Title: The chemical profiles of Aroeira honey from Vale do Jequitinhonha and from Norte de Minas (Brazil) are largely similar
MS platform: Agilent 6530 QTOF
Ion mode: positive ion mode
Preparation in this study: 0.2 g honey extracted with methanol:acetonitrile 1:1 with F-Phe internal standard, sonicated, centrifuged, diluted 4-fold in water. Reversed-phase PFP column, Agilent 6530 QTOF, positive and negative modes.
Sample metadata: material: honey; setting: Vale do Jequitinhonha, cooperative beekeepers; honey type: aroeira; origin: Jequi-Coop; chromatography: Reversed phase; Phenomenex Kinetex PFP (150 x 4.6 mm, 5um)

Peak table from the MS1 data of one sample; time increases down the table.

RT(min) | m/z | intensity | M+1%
9.08 | 263.139 | 2.4e3 | -
9.08 | 158.154 | 1.2e3 | -
9.09 | 299.102 | 2.2e3 | -
9.09 | 225.111 | 2.0e3 | -
9.09 | 123.097 | 1.8e3 | -
9.09 | 441.805 | 1.1e3 | -
9.09 | 283.105 | 1.1e3 | -
9.10 | 275.147 | 2.3e3 | -
9.10 | 347.123 | 1.9e3 | -
9.10 | 382.147 | 9.6e2 | -
9.11 | 284.106 | 1.9e3 | -
9.11 | 134.893 | 1.3e3 | -
9.11 | 276.157 | 1.2e3 | -
9.11 | 122.970 | 9.3e2 | -
9.13 | 107.073 | 3.1e3 | -
9.13 | 285.124 | 2.4e3 | -
9.13 | 267.120 | 2.0e3 | -
9.13 | 167.107 | 2.0e3 | -
9.13 | 149.095 | 1.3e3 | -
9.13 | 108.079 | 1.2e3 | -
9.13 | 273.185 | 9.7e2 | -
9.13 | 152.903 | 9.5e2 | -
9.13 | 158.060 | 1.2e3 | -
9.13 | 179.071 | 9.5e2 | -
9.14 | 217.106 | 1.1e3 | -
9.15 | 149.056 | 1.8e3 | -
9.15 | 215.127 | 1.8e3 | -
9.15 | 261.129 | 1.5e3 | -
9.15 | 309.126 | 1.4e3 | -
9.15 | 349.100 | 1.1e3 | -
9.16 | 121.029 | 3.4e3 | -
9.16 | 279.159 | 1.2e3 | -
9.16 | 144.102 | 1.0e3 | -
9.17 | 357.209 | 2.2e3 | -
9.17 | 353.303 | 1.2e3 | -
9.17 | 313.121 | 1.1e3 | -
9.18 | 455.152 | 2.6e3 | -
9.18 | 377.141 | 2.2e3 | -
9.18 | 379.150 | 2.0e3 | -
9.18 | 245.094 | 1.3e3 | -
9.18 | 176.987 | 1.2e3 | -
9.18 | 223.096 | 1.1e3 | -
9.18 | 253.131 | 1.0e3 | -
9.19 | 543.224 | 1.5e3 | -
9.19 | 119.017 | 1.2e3 | -
9.19 | 598.076 | 1.0e3 | -
9.19 | 122.052 | 1.0e3 | -
9.19 | 349.146 | 9.5e2 | -
9.19 | 289.094 | 4.0e3 | -
9.19 | 244.097 | 3.9e3 | -
9.19 | 447.267 | 1.6e3 | -
9.19 | 208.624 | 1.6e3 | -
9.19 | 248.098 | 1.6e3 | -
9.19 | 216.120 | 1.3e3 | -
9.19 | 449.193 | 1.1e3 | -
9.20 | 383.299 | 2.3e3 | -
9.20 | 597.295 | 2.1e3 | -
9.20 | 207.115 | 1.8e3 | -
9.20 | 123.118 | 1.7e3 | -
9.20 | 125.027 | 1.6e3 | -
9.20 | 195.076 | 1.6e3 | -
9.20 | 497.236 | 1.5e3 | -
9.20 | 266.064 | 1.4e3 | -
9.20 | 409.149 | 1.4e3 | -
9.20 | 171.137 | 1.2e3 | -
9.20 | 302.194 | 1.1e3 | -
9.20 | 207.034 | 1.1e3 | -
9.20 | 339.088 | 9.6e2 | -
9.20 | 545.109 | 9.5e2 | -
9.20 | 201.124 | 9.4e2 | -
9.20 | 196.160 | 9.4e2 | -
9.21 | 243.023 | 4.0e3 | -
9.21 | 253.053 | 4.0e3 | -
9.21 | 249.092 | 3.6e3 | 17
9.21 | 225.058 | 3.6e3 | -
9.21 | 541.110 | 3.2e3 | 38
9.21 | 193.109 | 3.2e3 | -
9.21 | 573.140 | 2.3e3 | -
9.21 | 365.226 | 2.2e3 | -
9.21 | 111.011 | 2.2e3 | -
9.21 | 325.024 | 2.1e3 | -
9.21 | 227.055 | 1.8e3 | -
9.21 | 430.199 | 1.7e3 | -
9.21 | 123.012 | 1.6e3 | -
9.21 | 120.086 | 1.5e3 | -
9.21 | 601.067 | 1.5e3 | -
9.21 | 465.185 | 1.4e3 | -
9.21 | 105.045 | 1.4e3 | -
9.21 | 581.086 | 1.4e3 | -
9.21 | 124.991 | 1.3e3 | -
9.21 | 120.095 | 1.3e3 | -
9.21 | 551.256 | 1.3e3 | -
9.21 | 471.188 | 1.3e3 | -
9.21 | 529.190 | 1.2e3 | -
9.21 | 142.947 | 1.1e3 | -
9.21 | 619.071 | 1.1e3 | -
9.22 | 387.169 | 4.0e3 | -
9.22 | 565.110 | 3.5e3 | -
9.22 | 263.131 | 3.3e3 | -
9.22 | 571.146 | 2.7e3 | -
9.22 | 221.103 | 2.7e3 | -
9.22 | 401.250 | 2.6e3 | -
9.22 | 393.123 | 2.5e3 | -
9.22 | 223.063 | 2.4e3 | -
9.22 | 579.086 | 2.1e3 | -
9.22 | 577.087 | 2.1e3 | -
9.22 | 241.106 | 2.0e3 | -
9.22 | 457.206 | 2.0e3 | -
9.22 | 399.260 | 1.9e3 | -
9.22 | 470.185 | 1.9e3 | -
9.22 | 465.234 | 1.8e3 | -
9.22 | 331.059 | 1.8e3 | -
9.22 | 421.255 | 1.7e3 | -
9.22 | 237.080 | 1.7e3 | -
9.22 | 305.055 | 1.7e3 | -
9.22 | 527.225 | 1.7e3 | 35
9.22 | 439.231 | 1.7e3 | -
9.22 | 547.129 | 1.6e3 | -
9.22 | 285.056 | 1.4e3 | -
9.22 | 133.101 | 1.4e3 | -
9.22 | 545.134 | 1.4e3 | -
9.22 | 141.023 | 1.2e3 | -
9.22 | 108.997 | 1.2e3 | -
9.22 | 192.105 | 1.2e3 | -
9.22 | 287.117 | 1.2e3 | -
9.22 | 383.031 | 1.1e3 | -
9.22 | 206.117 | 1.0e3 | -
9.22 | 578.080 | 9.9e2 | -
9.23 | 143.002 | 3.9e3 | -
9.23 | 105.070 | 3.2e3 | -
9.23 | 245.064 | 2.3e3 | -
9.23 | 277.095 | 2.0e3 | -
9.23 | 581.265 | 2.0e3 | -
9.23 | 309.096 | 1.9e3 | -
9.23 | 119.086 | 1.9e3 | -
9.23 | 240.116 | 1.8e3 | -
9.23 | 110.071 | 1.6e3 | -
9.23 | 291.084 | 1.4e3 | -
9.23 | 599.069 | 1.4e3 | -
9.23 | 245.023 | 1.3e3 | -
9.23 | 688.982 | 1.3e3 | -
9.23 | 540.106 | 1.2e3 | -
9.23 | 466.188 | 1.2e3 | -
9.23 | 469.131 | 1.1e3 | -
9.23 | 138.069 | 1.0e3 | -
9.24 | 533.264 | 1.5e3 | -
9.24 | 128.143 | 1.2e3 | -
9.24 | 247.060 | 1.1e3 | -
9.24 | 565.284 | 1.0e3 | -
9.24 | 443.137 | 1.0e3 | -
9.24 | 323.110 | 9.4e2 | -
9.24 | 541.224 | 3.8e3 | 42
9.24 | 329.173 | 2.2e3 | -
9.24 | 371.181 | 2.0e3 | -
9.24 | 357.149 | 1.4e3 | -
9.24 | 194.116 | 1.1e3 | -
9.24 | 125.096 | 9.8e2 | -
9.25 | 315.156 | 1.8e3 | -
9.25 | 297.241 | 1.6e3 | -
9.25 | 261.131 | 1.4e3 | -
9.26 | 147.057 | 3.2e3 | -
9.26 | 273.183 | 1.3e3 | -
9.26 | 167.033 | 1.1e3 | -
9.26 | 245.100 | 1.0e3 | -
9.27 | 144.101 | 1.2e3 | -
9.27 | 382.150 | 9.6e2 | -
9.28 | 305.158 | 1.4e3 | -
9.28 | 167.108 | 1.2e3 | -
9.28 | 120.907 | 9.7e2 | -
9.29 | 923.012 | 2.7e3 | -
9.29 | 376.129 | 9.8e2 | -
9.30 | 271.086 | 2.7e3 | -
9.30 | 108.081 | 1.6e3 | -
9.30 | 362.196 | 1.3e3 | -
9.30 | 141.958 | 1.3e3 | -
9.30 | 156.080 | 1.0e3 | -
9.30 | 204.979 | 9.2e2 | -
9.30 | 255.108 | 1.6e3 | -
9.30 | 445.794 | 1.5e3 | 35
9.30 | 158.999 | 1.3e3 | -
9.30 | 368.205 | 1.2e3 | -
9.30 | 469.134 | 1.2e3 | -
9.30 | 179.070 | 1.1e3 | -
9.30 | 943.992 | 9.8e2 | -
9.31 | 289.163 | 3.3e3 | 20
9.31 | 411.161 | 1.7e3 | -
9.31 | 193.141 | 1.4e3 | -
9.31 | 264.121 | 1.2e3 | -
9.31 | 188.069 | 9.8e2 | -
9.31 | 178.088 | 9.6e2 | -
9.32 | 141.037 | 1.2e3 | -
9.32 | 127.037 | 1.2e3 | -
9.32 | 167.036 | 1.1e3 | -
9.33 | 319.173 | 2.6e3 | -
9.33 | 215.082 | 1.9e3 | -
9.33 | 351.099 | 1.3e3 | -
9.33 | 216.980 | 1.1e3 | -
9.34 | 139.076 | 1.6e3 | -
9.34 | 441.802 | 1.6e3 | -
9.34 | 169.077 | 1.4e3 | -
9.35 | 347.122 | 1.8e3 | -
9.35 | 337.091 | 9.6e2 | -
9.35 | 147.065 | 9.5e2 | -
9.36 | 217.103 | 1.3e3 | -
9.36 | 123.080 | 1.3e3 | -
9.36 | 150.114 | 9.9e2 | -
9.37 | 123.045 | 1.3e3 | -
9.37 | 365.103 | 1.2e3 | -
9.37 | 194.116 | 1.1e3 | -
9.37 | 136.113 | 1.0e3 | -
9.37 | 317.112 | 9.5e2 | -
9.37 | 136.076 | 9.5e2 | -
9.38 | 249.024 | 3.5e3 | -
9.38 | 107.049 | 3.4e3 | -
9.38 | 284.113 | 1.5e3 | -
9.38 | 161.060 | 1.5e3 | -
9.38 | 105.044 | 1.1e3 | -
9.38 | 463.173 | 1.0e3 | -
9.38 | 316.978 | 9.8e2 | -
9.38 | 351.138 | 9.6e2 | -
9.39 | 191.002 | 2.6e3 | -
9.39 | 399.045 | 2.2e3 | -
9.39 | 153.029 | 1.5e3 | -
9.39 | 365.109 | 1.3e3 | -
9.39 | 111.044 | 1.3e3 | -
9.39 | 427.040 | 1.2e3 | -
9.39 | 275.998 | 1.2e3 | -
9.39 | 172.061 | 1.0e3 | -
9.39 | 223.097 | 9.9e2 | -
9.39 | 237.113 | 9.7e2 | -
9.39 | 429.241 | 9.4e2 | -
9.39 | 108.055 | 9.3e2 | -
9.40 | 286.203 | 2.6e3 | 30
9.40 | 251.015 | 2.5e3 | -
9.40 | 421.021 | 1.8e3 | -
9.40 | 261.131 | 1.3e3 | -
9.40 | 244.045 | 1.2e3 | -
9.40 | 379.100 | 1.2e3 | -
9.40 | 276.956 | 1.1e3 | -
9.40 | 151.076 | 1.0e3 | -
9.40 | 163.979 | 9.8e2 | -
9.40 | 204.012 | 1.6e3 | -
9.40 | 126.949 | 1.0e3 | -
9.41 | 409.183 | 3.4e3 | 28
9.41 | 371.164 | 1.4e3 | -
9.41 | 450.233 | 1.3e3 | -
9.41 | 216.981 | 9.5e2 | -
9.41 | 260.022 | 9.4e2 | -
9.41 | 372.159 | 9.4e2 | -
9.41 | 120.046 | 9.2e2 | -
9.42 | 216.125 | 1.3e3 | -
9.42 | 229.098 | 1.2e3 | -
9.42 | 109.068 | 1.1e3 | -
9.43 | 446.797 | 9.7e2 | -
9.44 | 273.122 | 3.5e3 | -
9.44 | 391.285 | 1.9e3 | -
9.44 | 388.254 | 1.7e3 | -
9.44 | 126.967 | 1.2e3 | -
9.44 | 289.157 | 1.1e3 | -
9.44 | 134.943 | 9.9e2 | -
9.44 | 104.107 | 9.3e2 | -
9.45 | 394.211 | 2.9e3 | 23
9.45 | 371.229 | 2.6e3 | -
9.45 | 124.038 | 1.1e3 | -
9.46 | 267.063 | 1.5e3 | -
9.46 | 148.040 | 1.2e3 | -
9.46 | 152.904 | 1.0e3 | -
9.46 | 382.145 | 1.0e3 | -
9.46 | 201.124 | 1.4e3 | -
9.46 | 349.183 | 1.3e3 | -
9.46 | 123.080 | 1.2e3 | -
9.46 | 335.156 | 1.0e3 | -
9.47 | 270.089 | 1.4e3 | -
9.47 | 183.093 | 1.3e3 | -
9.47 | 170.997 | 9.4e2 | -
9.48 | 183.091 | 1.4e3 | -
9.49 | 176.070 | 2.2e3 | -
9.49 | 242.118 | 1.1e3 | -
9.49 | 166.088 | 9.5e2 | -
9.50 | 185.108 | 2.5e3 | -
9.50 | 167.033 | 1.2e3 | -
9.50 | 335.097 | 1.2e3 | -
9.50 | 257.132 | 1.1e3 | -
9.51 | 292.166 | 2.6e3 | -
9.51 | 351.100 | 2.1e3 | -
9.51 | 134.893 | 1.5e3 | -
9.51 | 269.129 | 1.2e3 | -
9.51 | 197.013 | 1.0e3 | -
9.51 | 232.134 | 3.3e3 | -
9.51 | 267.121 | 2.0e3 | -
9.51 | 309.126 | 1.6e3 | -
9.51 | 305.155 | 1.3e3 | -
9.51 | 109.103 | 1.1e3 | -
9.52 | 407.188 | 2.6e3 | -
9.52 | 216.128 | 1.5e3 | -
9.53 | 279.159 | 1.5e3 | -
9.53 | 158.060 | 1.4e3 | -
9.53 | 331.126 | 1.3e3 | -
9.53 | 307.079 | 1.1e3 | -
9.54 | 373.155 | 1.7e3 | -
9.55 | 123.083 | 1.5e3 | -
9.55 | 114.092 | 1.4e3 | -
9.55 | 275.127 | 9.7e2 | -
9.56 | 188.071 | 2.6e3 | -
9.56 | 337.089 | 2.1e3 | -
9.56 | 136.046 | 1.5e3 | -
9.56 | 261.129 | 1.1e3 | -
9.57 | 128.070 | 1.6e3 | -
9.57 | 243.112 | 1.2e3 | -
9.57 | 216.980 | 1.0e3 | -
9.57 | 223.097 | 1.0e3 | -
9.57 | 105.033 | 1.0e3 | -
9.57 | 201.123 | 9.8e2 | -
9.57 | 120.954 | 9.5e2 | -
9.57 | 284.111 | 2.3e3 | -
9.57 | 217.101 | 1.3e3 | -
9.57 | 105.036 | 1.1e3 | -
9.57 | 441.300 | 1.0e3 | -
9.58 | 216.125 | 1.2e3 | -
9.58 | 152.902 | 1.2e3 | -
9.58 | 273.186 | 9.8e2 | -
9.59 | 421.167 | 1.1e3 | -
9.60 | 191.051 | 1.8e3 | -
9.60 | 120.045 | 1.7e3 | -
9.60 | 371.169 | 1.4e3 | -
9.60 | 313.119 | 1.3e3 | -
9.61 | 116.049 | 1.7e3 | -
9.61 | 172.039 | 1.7e3 | -
9.61 | 267.066 | 1.5e3 | -
9.61 | 132.081 | 1.3e3 | -
9.61 | 348.132 | 9.8e2 | -
9.62 | 265.135 | 1.9e3 | -
9.62 | 137.964 | 1.4e3 | -
9.62 | 162.056 | 1.3e3 | -
9.62 | 170.996 | 9.8e2 | -
9.62 | 307.146 | 9.2e2 | -
9.62 | 149.062 | 1.2e3 | -
9.62 | 117.055 | 9.6e2 | -
9.63 | 360.134 | 1.9e3 | -
9.63 | 258.112 | 9.8e2 | -
9.64 | 173.107 | 2.5e3 | -
9.64 | 260.092 | 2.1e3 | -
9.64 | 303.139 | 1.8e3 | -
9.64 | 162.112 | 1.3e3 | -
9.64 | 152.982 | 1.1e3 | -
9.64 | 159.089 | 1.1e3 | -
9.65 | 319.173 | 2.8e3 | -
9.65 | 394.139 | 2.2e3 | -
9.65 | 118.067 | 1.1e3 | -
9.65 | 427.187 | 1.1e3 | -
9.65 | 128.143 | 9.5e2 | -
9.66 | 123.080 | 2.3e3 | -
9.66 | 158.097 | 1.1e3 | -
9.66 | 128.049 | 1.1e3 | -
9.66 | 290.168 | 9.4e2 | -
9.66 | 139.075 | 9.3e2 | -
9.67 | 161.067 | 1.6e3 | -
9.67 | 350.112 | 1.2e3 | -
9.67 | 361.132 | 1.2e3 | -
9.67 | 137.966 | 1.1e3 | -
9.68 | 285.122 | 1.2e3 | -
9.68 | 315.159 | 1.1e3 | -
9.68 | 369.150 | 9.5e2 | -
9.68 | 104.108 | 1.4e3 | -
9.69 | 166.088 | 1.9e3 | -
9.69 | 276.182 | 1.5e3 | -
9.69 | 425.193 | 1.3e3 | -
9.70 | 120.081 | 3.5e3 | -
9.70 | 195.064 | 2.4e3 | -
9.70 | 303.134 | 1.8e3 | -
9.70 | 337.090 | 1.5e3 | -
9.71 | 334.222 | 3.5e3 | -
9.71 | 118.086 | 2.9e3 | -
9.71 | 181.078 | 2.1e3 | -
9.71 | 214.180 | 1.1e3 | -
9.71 | 204.889 | 9.9e2 | -
9.72 | 267.114 | 2.1e3 | -
9.72 | 331.123 | 1.5e3 | -
9.72 | 305.153 | 1.1e3 | -
9.73 | 199.087 | 4.1e3 | -
9.73 | 263.117 | 1.9e3 | -
9.73 | 314.102 | 1.2e3 | -
9.73 | 367.130 | 1.4e3 | -
9.73 | 126.949 | 9.3e2 | -
9.74 | 265.025 | 1.2e3 | -
9.74 | 122.968 | 1.2e3 | -
9.74 | 211.133 | 1.0e3 | -
9.74 | 164.071 | 9.8e2 | -
9.75 | 123.046 | 1.8e3 | -
9.75 | 352.107 | 1.5e3 | -
9.75 | 363.198 | 1.2e3 | -
9.75 | 111.088 | 1.0e3 | -
9.76 | 209.115 | 2.5e3 | -
9.76 | 160.074 | 1.6e3 | -
9.76 | 271.087 | 1.5e3 | -
9.76 | 382.148 | 1.1e3 | -
9.76 | 105.035 | 1.0e3 | -
9.76 | 365.114 | 9.3e2 | -
9.77 | 194.117 | 9.3e2 | -
9.77 | 273.182 | 9.3e2 | -
